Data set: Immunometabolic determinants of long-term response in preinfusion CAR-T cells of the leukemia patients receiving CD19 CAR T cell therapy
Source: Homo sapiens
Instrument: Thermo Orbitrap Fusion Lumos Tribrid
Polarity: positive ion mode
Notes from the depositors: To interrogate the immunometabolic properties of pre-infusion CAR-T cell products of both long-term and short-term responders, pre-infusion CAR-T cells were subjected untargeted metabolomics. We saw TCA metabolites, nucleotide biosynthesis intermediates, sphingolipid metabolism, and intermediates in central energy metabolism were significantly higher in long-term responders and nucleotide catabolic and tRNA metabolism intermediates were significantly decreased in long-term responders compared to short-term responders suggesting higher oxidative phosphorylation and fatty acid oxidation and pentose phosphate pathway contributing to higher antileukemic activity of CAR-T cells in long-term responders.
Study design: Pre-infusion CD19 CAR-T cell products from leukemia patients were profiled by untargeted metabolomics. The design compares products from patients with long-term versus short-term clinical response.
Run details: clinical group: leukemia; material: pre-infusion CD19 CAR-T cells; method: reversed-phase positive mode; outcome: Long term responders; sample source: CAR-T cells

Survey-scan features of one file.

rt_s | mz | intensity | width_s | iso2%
384 | 122.096 | 1.3e6 | 15 | -
384 | 318.191 | 3.0e5 | 8 | -
385 | 271.172 | 1.4e6 | 41 | -
385 | 253.162 | 6.9e5 | 39 | -
385 | 1030.170 | 1.8e5 | 3 | -
387 | 311.165 | 1.2e6 | 39 | -
389 | 212.164 | 4.0e5 | 3 | -
389 | 230.175 | 2.0e5 | 3 | -
389 | 252.157 | 2.0e5 | 3 | -
389 | 237.110 | 1.7e5 | 3 | -
391 | 1319.508 | 3.2e5 | 3 | -
391 | 1320.176 | 2.3e5 | 3 | -
391 | 118.086 | 1.3e6 | 12 | -
391 | 1319.843 | 2.4e5 | 4 | -
392 | 1319.341 | 2.1e5 | 3 | -
393 | 1069.673 | 1.9e5 | 3 | -
393 | 1069.424 | 1.9e5 | 3 | -
393 | 1222.339 | 1.7e5 | 3 | -
398 | 199.115 | 1.7e5 | 34 | -
399 | 332.225 | 1.7e5 | 30 | -
401 | 131.118 | 8.3e5 | 9 | -
401 | 122.096 | 1.3e6 | 11 | -
401 | 309.149 | 7.3e5 | 33 | -
401 | 262.238 | 3.0e5 | 3 | -
402 | 136.021 | 1.9e5 | 10 | -
403 | 251.146 | 7.0e5 | 32 | -
403 | 311.147 | 4.0e5 | 10 | -
403 | 288.181 | 2.2e5 | 8 | -
403 | 283.173 | 2.4e5 | 58 | -
405 | 155.107 | 5.3e5 | 5 | -
406 | 131.118 | 7.5e5 | 7 | -
406 | 323.165 | 1.9e5 | 31 | -
406 | 109.101 | 1.7e5 | 111 | -
407 | 327.196 | 4.5e5 | 23 | -
407 | 295.152 | 2.0e5 | 5 | -
408 | 118.086 | 1.4e6 | 21 | -
412 | 167.013 | 3.4e5 | 189 | -
412 | 266.173 | 1.4e6 | 3 | -
412 | 244.191 | 1.3e6 | 3 | -
412 | 327.160 | 5.0e5 | 41 | -
412 | 198.185 | 3.3e5 | 3 | -
412 | 180.175 | 1.8e5 | 3 | -
413 | 195.138 | 1.2e6 | 7 | -
413 | 213.149 | 3.6e5 | 9 | -
413 | 137.096 | 3.3e5 | 29 | -
413 | 230.175 | 3.0e5 | 5 | -
415 | 396.311 | 1.3e6 | 3 | -
415 | 257.057 | 5.1e5 | 3 | -
415 | 279.039 | 3.1e5 | 3 | -
415 | 274.084 | 2.0e5 | 3 | -
415 | 159.080 | 1.9e5 | 3 | -
416 | 334.186 | 2.4e5 | 10 | -
417 | 299.110 | 1.8e5 | 3 | -
417 | 118.086 | 1.3e6 | 3 | -
420 | 118.086 | 1.4e6 | 2 | -
420 | 131.118 | 6.5e5 | 4 | -
420 | 369.207 | 2.1e5 | 24 | -
420 | 979.928 | 1.7e5 | 4 | -
420 | 236.162 | 1.6e5 | 4 | -
420 | 214.180 | 2.5e5 | 5 | -
420 | 979.728 | 1.7e5 | 4 | -
421 | 253.105 | 1.8e5 | 3 | -
424 | 339.196 | 4.5e5 | 43 | -
424 | 284.961 | 2.5e5 | 3 | -
424 | 286.958 | 2.4e5 | 3 | -
425 | 123.080 | 6.1e5 | 17 | -
425 | 124.087 | 3.9e5 | 3 | -
425 | 327.142 | 3.6e5 | 6 | -
425 | 322.186 | 2.6e5 | 4 | -
425 | 181.122 | 1.8e5 | 66 | -
425 | 131.118 | 6.9e5 | 7 | -
426 | 200.237 | 3.7e5 | 3 | -
427 | 118.086 | 1.4e6 | 7 | -
427 | 369.189 | 1.9e5 | 8 | -
428 | 304.176 | 1.9e5 | 4 | -
429 | 178.284 | 2.7e5 | 3 | -
429 | 383.174 | 2.1e5 | 3 | -
430 | 122.096 | 1.4e6 | 4 | -
430 | 329.214 | 8.5e5 | 32 | -
430 | 131.118 | 6.1e5 | 7 | -
430 | 214.253 | 5.0e5 | 7 | -
430 | 302.196 | 2.3e5 | 5 | -
431 | 122.096 | 1.3e6 | 2 | -
431 | 261.110 | 4.7e5 | 3 | -
432 | 1049.075 | 1.1e6 | 3 | -
432 | 1048.824 | 8.5e5 | 3 | -
432 | 1048.574 | 4.2e5 | 3 | -
432 | 227.128 | 3.0e5 | 5 | -
432 | 200.237 | 6.5e5 | 3 | -
432 | 385.183 | 2.2e5 | 6 | -
433 | 301.285 | 2.1e5 | 3 | -
433 | 330.217 | 1.6e5 | 28 | -
434 | 311.146 | 2.2e5 | 8 | -
435 | 290.269 | 1.5e6 | 3 | -
435 | 293.173 | 1.8e5 | 7 | -
436 | 124.087 | 2.7e5 | 4 | -
436 | 118.086 | 1.4e6 | 2 | -
437 | 443.233 | 6.8e5 | 3 | -
437 | 131.118 | 6.0e5 | 4 | -
438 | 163.112 | 7.1e5 | 4 | -
438 | 272.258 | 3.5e5 | 3 | -
441 | 200.237 | 4.7e5 | 3 | -
441 | 288.290 | 5.9e5 | 3 | -
441 | 242.284 | 1.7e5 | 3 | -
442 | 178.285 | 3.0e5 | 3 | -
442 | 192.138 | 2.2e5 | 3 | -
444 | 211.169 | 1.8e5 | 7 | -
444 | 240.186 | 3.6e5 | 25 | -
445 | 214.253 | 4.7e5 | 3 | -
445 | 297.186 | 1.6e6 | 32 | 5
445 | 250.178 | 9.6e5 | 5 | -
445 | 372.244 | 2.2e5 | 2 | -
445 | 175.148 | 1.6e5 | 6 | -
446 | 296.173 | 5.7e5 | 37 | -
446 | 309.204 | 4.5e5 | 6 | -
446 | 259.190 | 2.5e5 | 26 | -
446 | 193.159 | 2.1e5 | 6 | -
447 | 288.290 | 7.9e5 | 3 | -
447 | 251.201 | 2.5e5 | 7 | -
448 | 116.053 | 1.1e6 | 47 | -
448 | 269.211 | 5.3e5 | 7 | -
448 | 343.188 | 4.1e5 | 3 | -
448 | 282.196 | 4.9e5 | 46 | -
448 | 230.248 | 3.3e5 | 3 | -
449 | 227.146 | 4.7e5 | 37 | 11
450 | 343.296 | 4.9e5 | 4 | -
450 | 300.207 | 3.0e5 | 26 | -
450 | 240.232 | 3.0e5 | 4 | -
450 | 271.190 | 1.9e5 | 27 | -
450 | 399.236 | 1.7e5 | 3 | -
451 | 113.964 | 6.3e5 | 3 | -
451 | 240.196 | 2.0e5 | 3 | -
451 | 123.055 | 9.1e5 | 9 | -
451 | 264.186 | 2.0e5 | 25 | -
453 | 223.064 | 7.1e5 | 4 | -
453 | 318.191 | 1.8e5 | 5 | -
453 | 113.964 | 6.3e5 | 2 | -
453 | 255.161 | 1.9e5 | 27 | -
454 | 321.186 | 5.6e5 | 39 | -
454 | 237.167 | 4.5e5 | 44 | -
454 | 254.212 | 1.7e5 | 3 | -
455 | 263.183 | 1.2e6 | 44 | -
455 | 178.285 | 3.6e5 | 2 | -
455 | 225.149 | 3.5e5 | 3 | -
455 | 346.223 | 2.0e5 | 7 | -
456 | 257.174 | 5.5e5 | 36 | -
456 | 288.253 | 1.6e5 | 3 | -
457 | 118.086 | 1.5e6 | 21 | -
457 | 124.087 | 2.3e5 | 5 | -
457 | 122.096 | 1.5e6 | 10 | -
457 | 309.186 | 7.8e5 | 25 | -
459 | 538.164 | 2.4e5 | 154 | -
461 | 302.306 | 1.2e6 | 3 | -
461 | 432.238 | 8.4e5 | 3 | -
461 | 425.137 | 5.0e5 | 3 | -
461 | 105.070 | 4.5e5 | 3 | -
461 | 267.123 | 4.4e5 | 3 | -
461 | 172.169 | 3.3e5 | 4 | -
461 | 121.065 | 2.8e5 | 3 | -
461 | 369.170 | 1.8e5 | 3 | -
461 | 251.183 | 1.1e6 | 29 | -
461 | 199.169 | 5.1e5 | 42 | -
461 | 445.234 | 3.9e5 | 3 | -
461 | 460.270 | 2.4e5 | 4 | -
461 | 367.230 | 2.0e5 | 30 | -
461 | 418.223 | 2.0e5 | 3 | -
462 | 122.096 | 1.4e6 | 5 | -
462 | 123.055 | 8.7e5 | 5 | -
462 | 139.988 | 5.6e5 | 23 | -
462 | 258.279 | 3.0e5 | 3 | -
463 | 415.212 | 4.6e5 | 3 | -
463 | 437.194 | 3.3e5 | 3 | -
463 | 318.301 | 1.8e5 | 4 | -
463 | 273.188 | 7.0e5 | 55 | -
464 | 265.104 | 2.9e5 | 4 | -
465 | 253.180 | 2.4e5 | 10 | -
465 | 267.196 | 4.4e5 | 11 | -
465 | 163.148 | 3.1e5 | 43 | -
465 | 307.188 | 2.7e5 | 13 | -
465 | 269.211 | 2.3e5 | 5 | -
466 | 226.123 | 6.5e5 | 3 | -
466 | 141.959 | 5.3e5 | 31 | -
467 | 123.055 | 8.0e5 | 3 | -
468 | 149.023 | 6.3e5 | 3 | -
468 | 177.055 | 3.1e5 | 3 | -
468 | 272.258 | 2.0e5 | 3 | -
468 | 313.181 | 4.2e5 | 33 | -
468 | 178.286 | 3.8e5 | 5 | -
468 | 213.131 | 2.8e5 | 34 | -
469 | 316.321 | 8.1e5 | 3 | -
469 | 209.154 | 1.6e5 | 8 | -
469 | 111.020 | 5.6e5 | 23 | -
470 | 300.290 | 9.4e5 | 3 | -
470 | 113.964 | 8.8e5 | 18 | -
470 | 378.212 | 1.8e5 | 5 | -
471 | 123.055 | 8.8e5 | 4 | -
471 | 419.302 | 5.5e5 | 3 | -
471 | 398.242 | 1.1e6 | 3 | -
471 | 421.318 | 8.1e5 | 3 | -
471 | 178.282 | 3.4e5 | 3 | -
